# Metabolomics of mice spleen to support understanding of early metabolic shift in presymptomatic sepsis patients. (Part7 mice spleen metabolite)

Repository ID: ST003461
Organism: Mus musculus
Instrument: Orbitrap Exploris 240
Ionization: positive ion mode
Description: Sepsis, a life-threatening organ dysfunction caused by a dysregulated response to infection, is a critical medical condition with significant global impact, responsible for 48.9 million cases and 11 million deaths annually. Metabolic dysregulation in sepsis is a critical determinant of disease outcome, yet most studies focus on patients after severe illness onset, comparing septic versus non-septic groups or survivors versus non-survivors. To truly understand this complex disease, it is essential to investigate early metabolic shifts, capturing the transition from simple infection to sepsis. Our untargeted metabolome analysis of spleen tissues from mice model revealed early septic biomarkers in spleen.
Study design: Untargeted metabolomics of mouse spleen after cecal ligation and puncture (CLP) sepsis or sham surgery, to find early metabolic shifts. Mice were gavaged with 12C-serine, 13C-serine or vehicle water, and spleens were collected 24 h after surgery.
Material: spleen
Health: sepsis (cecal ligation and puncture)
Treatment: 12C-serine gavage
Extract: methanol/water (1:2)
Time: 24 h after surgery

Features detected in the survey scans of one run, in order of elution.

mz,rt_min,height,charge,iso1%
317.218,5.33,2.8e5,-,-
359.229,5.34,2.1e6,-,-
153.041,5.34,1.6e6,-,-
116.071,5.34,1.5e6,-,-
388.255,5.34,1.3e6,-,-
375.187,5.34,1.2e6,-,-
285.083,5.34,9.4e5,-,-
518.265,5.34,7.9e5,-,-
307.065,5.34,7.3e5,-,-
539.327,5.34,6.9e5,3,105
274.140,5.34,6.0e5,-,-
397.220,5.34,5.7e5,-,-
713.620,5.34,5.3e5,-,-
462.785,5.34,5.3e5,2,47
543.999,5.34,5.0e5,3,74
345.250,5.34,4.5e5,-,-
430.277,5.34,4.3e5,-,-
713.820,5.34,4.0e5,-,-
161.092,5.34,3.0e5,-,-
397.170,5.34,2.9e5,-,-
603.527,5.34,2.8e5,-,-
740.631,5.34,2.7e5,-,-
350.219,5.35,1.8e6,1,16
362.086,5.35,1.7e6,-,-
776.462,5.35,1.7e6,2,91
363.753,5.35,1.2e6,2,42
297.108,5.35,1.1e6,-,-
292.169,5.35,1.0e6,-,-
373.256,5.35,8.6e5,-,-
389.251,5.35,8.2e5,-,-
311.124,5.35,7.0e5,-,-
293.113,5.35,6.4e5,-,-
501.267,5.35,5.3e5,-,-
347.192,5.35,3.5e5,-,-
391.182,5.35,3.3e5,-,-
535.949,5.35,3.2e5,3,78
436.255,5.35,3.1e5,-,-
340.198,5.35,2.7e5,-,-
391.237,5.35,2.7e5,-,-
341.182,5.35,2.7e5,-,-
267.643,5.36,1.8e6,2,22
391.711,5.36,1.6e6,2,45
279.134,5.36,1.6e6,-,-
316.127,5.36,1.5e6,-,-
534.279,5.36,1.3e6,-,-
294.689,5.36,1.0e6,-,-
572.324,5.36,8.4e5,3,98
594.685,5.36,8.3e5,3,87
235.658,5.36,7.9e5,-,-
373.281,5.36,7.8e5,-,-
130.086,5.36,5.7e5,-,-
429.495,5.36,4.4e5,-,-
588.371,5.36,3.7e5,-,-
385.256,5.36,3.7e5,-,-
429.745,5.36,3.5e5,-,-
343.197,5.36,2.8e5,-,-
375.260,5.36,2.8e5,-,-
499.239,5.38,1.4e6,-,-
584.801,5.38,1.2e6,2,45
290.171,5.38,7.8e5,-,-
291.119,5.38,5.4e5,-,-
276.181,5.38,5.2e5,-,-
531.176,5.38,4.9e5,-,-
692.417,5.38,4.2e5,-,-
275.125,5.38,4.0e5,-,-
266.092,5.38,3.5e5,-,-
389.237,5.38,3.4e5,-,-
162.076,5.38,3.4e5,-,-
692.615,5.38,3.3e5,-,-
285.091,5.38,3.2e5,-,-
451.787,5.38,2.8e5,-,-
363.689,5.38,2.7e5,-,-
331.234,5.39,2.5e6,1,17
442.277,5.39,1.4e6,1,21
565.761,5.39,7.9e5,2,70
402.271,5.39,4.4e5,-,-
734.030,5.39,4.3e5,-,-
338.202,5.39,4.2e5,-,-
271.182,5.39,3.3e5,-,-
565.258,5.39,3.0e5,-,-
692.216,5.39,3.0e5,-,-
490.786,5.40,1.5e6,2,52
366.214,5.40,1.5e6,1,19
459.256,5.40,6.4e5,-,-
733.829,5.40,5.4e5,-,-
734.230,5.40,3.8e5,-,-
411.224,5.41,2.4e6,2,47
359.265,5.41,1.7e6,1,18
336.711,5.41,7.4e5,2,31
455.262,5.41,6.6e5,2,43
517.262,5.41,6.1e5,-,-
359.241,5.41,5.5e5,-,-
683.876,5.41,4.5e5,2,76
456.252,5.41,3.1e5,3,92
544.301,5.41,3.0e5,3,97
278.117,5.42,1.7e6,-,-
485.359,5.42,1.4e6,1,32
407.229,5.42,3.1e5,-,-
599.327,5.42,3.0e5,2,64
282.142,5.43,2.0e6,-,-
345.250,5.43,1.3e6,1,16
706.422,5.43,7.6e5,-,-
706.824,5.43,5.5e5,-,-
161.092,5.43,5.4e5,-,-
144.065,5.43,4.3e5,-,-
343.198,5.43,3.7e5,-,-
707.024,5.43,3.5e5,-,-
431.712,5.43,3.5e5,-,-
359.722,5.43,3.3e5,-,-
422.914,5.43,3.0e5,3,67
696.615,5.43,2.9e5,-,-
633.868,5.43,2.9e5,2,92
696.213,5.43,2.9e5,-,-
546.987,5.44,1.5e6,3,83
820.231,5.44,1.2e6,2,65
656.587,5.44,9.7e5,-,-
656.387,5.44,8.7e5,-,-
819.979,5.44,8.3e5,2,144
706.623,5.44,8.3e5,-,-
583.284,5.44,6.8e5,-,-
656.788,5.44,6.8e5,-,-
656.186,5.44,6.7e5,1,29
393.250,5.44,5.8e5,-,-
706.222,5.44,4.8e5,-,-
235.111,5.44,4.7e5,-,-
388.255,5.44,4.2e5,-,-
225.087,5.44,3.9e5,-,-
732.227,5.44,3.7e5,-,-
732.026,5.44,3.7e5,-,-
298.115,5.44,3.6e5,-,-
848.984,5.44,3.4e5,-,-
337.080,5.44,3.0e5,-,-
656.988,5.44,2.8e5,-,-
732.427,5.44,2.6e5,-,-
241.118,5.45,1.2e6,-,-
391.201,5.45,1.1e6,-,-
274.091,5.45,7.9e5,-,-
495.286,5.45,6.2e5,2,56
349.659,5.45,5.9e5,-,-
253.106,5.45,5.6e5,-,-
467.259,5.45,5.6e5,-,-
488.733,5.45,4.8e5,-,-
259.129,5.45,3.5e5,-,-
106.049,5.45,3.2e5,-,-
848.733,5.45,3.1e5,-,-
728.233,5.45,2.8e5,-,-
338.171,5.46,2.4e6,1,16
465.292,5.46,2.2e6,2,55
360.701,5.46,1.5e6,-,-
288.203,5.46,9.9e5,-,-
727.832,5.46,4.7e5,-,-
512.651,5.46,4.7e5,3,82
728.033,5.46,4.6e5,-,-
359.228,5.46,4.2e5,-,-
453.245,5.46,4.0e5,-,-
393.724,5.46,3.6e5,2,46
606.862,5.46,3.5e5,-,-
606.694,5.46,3.4e5,3,120
148.060,5.46,3.0e5,-,-
303.095,5.46,2.9e5,-,-
263.139,5.46,2.7e5,-,-
138.128,5.46,2.7e5,-,-
493.644,5.48,1.4e6,3,86
620.010,5.48,6.7e5,3,88
553.814,5.48,3.6e5,2,53
716.423,5.48,3.5e5,-,-
739.962,5.48,3.3e5,2,85
638.325,5.48,2.9e5,-,-
369.545,5.48,2.7e5,-,-
386.186,5.48,2.7e5,-,-
340.198,5.49,7.5e5,-,-
401.287,5.49,6.7e5,-,-
716.623,5.49,2.9e5,-,-
557.353,5.49,2.7e5,-,-
472.949,5.50,7.8e5,3,76
581.803,5.50,7.5e5,-,-
252.159,5.50,6.3e5,-,-
355.198,5.50,4.7e5,-,-
593.353,5.50,2.9e5,2,67
320.175,5.51,2.0e6,-,-
418.266,5.51,1.7e6,1,20
310.140,5.51,1.2e6,-,-
389.690,5.51,1.1e6,2,46
310.174,5.51,1.1e6,-,-
199.144,5.51,1.0e6,-,-
775.068,5.51,9.4e5,3,110
708.919,5.51,8.2e5,2,72
303.166,5.51,5.3e5,-,-
581.553,5.51,5.2e5,2,97
567.677,5.51,4.8e5,3,99
497.274,5.51,4.8e5,2,45
497.794,5.51,4.5e5,-,-
662.697,5.51,4.4e5,3,128
434.279,5.51,4.2e5,-,-
497.526,5.51,3.8e5,-,-
322.653,5.51,3.5e5,-,-
290.171,5.51,3.5e5,-,-
332.122,5.51,3.3e5,-,-
530.954,5.51,3.3e5,-,-
279.137,5.51,2.8e5,-,-
